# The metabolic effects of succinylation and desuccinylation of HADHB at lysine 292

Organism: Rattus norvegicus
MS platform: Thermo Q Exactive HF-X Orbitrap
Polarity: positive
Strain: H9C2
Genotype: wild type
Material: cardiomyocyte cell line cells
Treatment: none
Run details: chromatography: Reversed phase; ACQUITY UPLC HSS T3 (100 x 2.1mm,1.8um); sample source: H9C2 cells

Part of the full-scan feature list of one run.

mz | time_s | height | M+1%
379.8671 | 191 | 9.4e5 | 112
129.0547 | 191 | 7.9e5 | -
409.2554 | 191 | 7.7e5 | -
508.9582 | 192 | 5.8e6 | 98
180.1019 | 192 | 2.8e6 | -
346.8521 | 192 | 1.7e6 | 66
204.9950 | 192 | 1.4e6 | -
602.8346 | 192 | 1.3e6 | 86
435.0011 | 192 | 1.0e6 | -
435.2515 | 192 | 9.5e5 | -
732.0340 | 193 | 7.4e5 | -
608.3217 | 194 | 1.6e6 | -
237.1101 | 194 | 7.4e5 | -
579.3074 | 194 | 4.4e6 | 55
489.2654 | 194 | 1.4e6 | 40
489.5148 | 194 | 1.1e6 | -
589.2987 | 194 | 1.1e6 | -
322.1766 | 194 | 1.0e6 | -
478.2678 | 194 | 7.6e5 | -
338.1958 | 195 | 8.1e6 | 26
241.1100 | 195 | 7.7e6 | 28
481.2109 | 195 | 2.8e6 | 33
116.1074 | 195 | 2.7e6 | -
880.3558 | 195 | 1.9e6 | 43
398.9589 | 195 | 1.3e6 | -
891.4955 | 195 | 1.2e6 | -
398.7089 | 195 | 1.0e6 | -
399.2099 | 195 | 9.5e5 | -
338.4463 | 196 | 6.4e6 | -
120.0559 | 196 | 2.8e6 | -
450.5933 | 196 | 1.6e6 | 70
160.0429 | 196 | 1.2e6 | -
178.0862 | 196 | 7.3e5 | -
95.0608 | 196 | 7.3e5 | -
497.2377 | 197 | 3.6e6 | 21
595.2930 | 197 | 3.1e6 | 81
197.0789 | 197 | 1.8e6 | -
619.0653 | 197 | 1.1e6 | -
194.0813 | 197 | 1.0e6 | -
585.6608 | 197 | 9.3e5 | -
